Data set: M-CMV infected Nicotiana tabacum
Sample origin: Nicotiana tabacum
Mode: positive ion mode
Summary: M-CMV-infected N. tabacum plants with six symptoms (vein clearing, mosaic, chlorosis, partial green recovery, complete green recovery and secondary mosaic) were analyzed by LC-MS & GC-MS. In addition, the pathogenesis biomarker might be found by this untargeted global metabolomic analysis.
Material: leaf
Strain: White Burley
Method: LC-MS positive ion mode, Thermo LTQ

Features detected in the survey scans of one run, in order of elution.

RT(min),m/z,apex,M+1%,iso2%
5.09,940.3,2.0e4,67,-
5.09,729.8,1.5e4,-,-
5.09,292.3,1.5e4,-,-
5.09,511.6,1.1e4,-,-
5.09,501.8,1.1e4,-,-
5.10,346.4,4.5e4,-,-
5.10,567.5,4.4e4,43,-
5.10,609.6,2.6e4,57,-
5.10,509.6,2.0e4,47,-
5.10,470.6,1.8e4,-,-
5.10,836.6,1.4e4,-,-
5.10,727.3,1.4e4,-,-
5.10,875.9,1.1e4,-,-
5.10,801.0,1.0e4,-,-
5.10,738.8,1.0e4,-,-
5.11,862.0,2.0e4,51,-
5.11,710.3,1.8e4,-,-
5.11,709.6,1.7e4,65,-
5.11,350.4,1.6e4,-,-
5.11,527.5,1.4e4,55,-
5.11,806.8,1.4e4,-,-
5.11,949.7,1.4e4,69,-
5.11,162.4,1.3e4,-,-
5.11,895.9,1.2e4,-,-
5.11,906.8,1.0e4,-,-
5.11,882.4,1.6e4,-,-
5.11,594.4,1.4e4,-,-
5.11,637.6,1.2e4,-,-
5.11,974.9,1.2e4,-,-
5.11,708.4,1.2e4,-,-
5.11,450.3,1.1e4,-,-
5.11,894.8,1.1e4,-,-
5.12,441.5,4.1e4,-,-
5.12,651.8,3.1e4,-,-
5.12,254.2,3.0e4,-,-
5.12,606.6,1.5e4,-,-
5.12,513.4,1.4e4,-,-
5.12,952.6,1.1e4,-,-
5.12,739.7,1.0e4,-,-
5.13,511.3,4.8e4,-,-
5.13,440.6,4.4e4,-,-
5.13,751.0,4.3e4,-,-
5.13,506.5,3.2e4,-,-
5.13,984.0,2.4e4,-,-
5.13,195.2,2.1e4,-,-
5.13,854.9,1.8e4,-,-
5.13,880.2,1.7e4,-,-
5.13,714.7,1.7e4,-,-
5.13,725.4,1.1e4,-,-
5.13,595.5,1.1e4,-,-
5.13,767.5,1.0e4,-,-
5.13,460.4,4.2e4,48,20
5.13,786.6,4.2e4,-,-
5.13,847.7,4.1e4,33,28
5.13,787.5,4.1e4,40,-
5.13,446.2,4.0e4,37,-
5.13,474.0,3.6e4,-,-
5.13,752.0,3.4e4,-,-
5.13,502.4,2.9e4,34,-
5.13,453.3,2.5e4,41,-
5.13,253.3,2.4e4,-,-
5.13,488.3,2.0e4,-,-
5.13,866.0,1.9e4,-,-
5.13,866.7,1.7e4,-,-
5.13,578.5,1.4e4,-,-
5.13,857.8,1.4e4,-,-
5.13,588.4,1.4e4,-,-
5.13,400.4,1.3e4,-,-
5.13,750.4,1.3e4,-,-
5.13,854.1,1.3e4,-,-
5.13,777.5,1.2e4,-,-
5.13,961.9,1.2e4,-,-
5.13,823.1,1.2e4,-,-
5.13,505.4,1.1e4,-,-
5.13,746.9,1.1e4,-,-
5.13,719.4,1.1e4,-,-
5.14,757.3,4.3e4,45,-
5.14,759.1,3.3e4,74,-
5.14,799.7,3.3e4,-,-
5.14,794.0,3.1e4,-,-
5.14,419.5,2.0e4,-,-
5.14,293.3,1.9e4,-,-
5.14,414.5,1.8e4,-,-
5.14,231.2,1.7e4,-,-
5.14,880.8,1.7e4,-,-
5.14,508.5,1.3e4,-,-
5.14,394.5,1.2e4,-,-
5.14,837.6,1.2e4,63,-
5.14,993.6,1.1e4,-,-
5.14,270.4,1.1e4,-,-
5.14,826.2,1.0e4,73,-
5.14,247.2,1.0e4,-,-
5.14,589.5,1.0e4,-,-
5.15,673.4,5.6e4,41,-
5.15,306.3,4.0e4,-,-
5.15,352.4,3.2e4,-,-
5.15,239.2,2.4e4,-,-
5.15,269.3,2.3e4,-,-
5.15,668.3,2.3e4,63,-
5.15,663.8,1.4e4,-,-
5.15,839.4,1.4e4,-,-
5.15,883.2,1.4e4,-,-
5.15,291.3,1.1e4,-,-
5.15,416.3,2.2e4,-,-
5.15,691.6,1.2e4,-,-
5.15,623.7,1.1e4,-,-
5.16,713.1,5.5e4,38,-
5.16,257.3,5.3e4,-,-
5.16,617.6,4.8e4,40,-
5.16,553.6,3.8e4,35,-
5.16,443.2,3.0e4,-,-
5.16,417.3,1.8e4,-,-
5.16,258.2,1.7e4,-,-
5.16,661.4,1.7e4,-,-
5.16,307.3,1.6e4,-,-
5.16,724.9,1.5e4,-,-
5.16,685.5,1.5e4,-,-
5.16,616.9,1.4e4,-,-
5.16,512.7,1.4e4,-,-
5.16,276.3,1.4e4,-,-
5.16,274.4,1.4e4,-,-
5.16,965.9,1.2e4,-,-
5.16,423.5,1.2e4,-,-
5.16,172.2,1.2e4,-,-
5.16,749.5,1.1e4,-,-
5.16,421.4,1.0e4,-,-
5.17,920.8,3.2e4,-,-
5.17,701.5,2.7e4,66,-
5.17,703.5,2.4e4,-,-
5.17,710.5,1.6e4,-,-
5.17,696.3,1.3e4,-,-
5.17,729.8,1.1e4,-,-
5.17,403.4,1.0e4,-,-
5.18,275.3,3.5e4,-,-
5.18,567.5,2.0e4,56,-
5.18,967.0,1.2e4,-,-
5.18,436.2,1.2e4,-,-
5.18,480.5,1.1e4,-,-
5.18,594.7,1.1e4,-,-
5.18,971.5,1.0e4,-,-
5.18,933.7,1.0e4,-,-
5.18,578.9,1.0e4,-,-
5.18,891.8,1.0e4,-,-
5.18,90.9,3.5e4,-,-
5.18,699.7,2.6e4,-,-
5.18,666.7,2.3e4,-,-
5.18,413.4,2.2e4,-,-
5.18,729.2,1.7e4,-,-
5.18,717.6,1.5e4,59,-
5.18,913.8,1.4e4,-,-
5.18,397.4,1.4e4,-,-
5.18,457.7,1.3e4,47,-
5.18,711.5,1.3e4,-,-
5.18,514.5,1.2e4,-,-
5.18,680.8,1.2e4,-,-
5.18,734.8,1.2e4,-,-
5.18,755.7,1.2e4,-,-
5.18,481.7,1.1e4,-,-
5.18,828.5,1.1e4,-,-
5.18,693.5,1.1e4,-,-
5.19,469.6,4.9e4,-,-
5.19,387.4,4.3e4,-,-
5.19,409.4,4.3e4,-,-
5.19,391.2,2.7e4,-,-
5.19,228.2,1.7e4,-,-
5.19,840.5,1.6e4,76,-
5.19,855.3,1.3e4,-,-
5.19,222.2,1.2e4,-,-
5.19,784.4,1.2e4,-,-
5.19,929.8,1.1e4,-,-
5.19,960.2,1.0e4,-,-
5.19,771.8,1.0e4,-,-
5.20,464.3,4.8e4,-,-
5.20,278.5,2.8e4,-,-
5.20,229.2,2.0e4,-,-
5.20,940.8,1.2e4,-,-
5.20,936.5,1.1e4,-,-
5.21,249.2,5.4e4,-,-
5.21,310.2,5.2e4,-,-
5.21,368.5,3.9e4,-,-
5.21,484.3,3.2e4,-,-
5.21,315.3,3.1e4,-,-
5.21,489.5,2.8e4,-,-
5.21,243.4,2.6e4,-,-
5.21,635.8,1.9e4,-,-
5.21,754.9,1.7e4,-,-
5.21,216.2,1.4e4,-,-
5.21,233.2,1.3e4,-,-
5.21,823.4,1.3e4,-,-
5.21,515.4,1.2e4,-,-
5.21,266.3,1.2e4,-,-
5.21,998.1,1.2e4,-,-
5.21,878.1,1.2e4,-,-
5.21,597.5,1.2e4,-,-
5.21,814.7,1.1e4,-,-
5.21,925.1,1.1e4,-,-
5.21,263.3,4.0e4,-,-
5.21,265.2,3.1e4,-,-
5.21,407.4,2.7e4,-,-
5.21,289.2,2.3e4,-,-
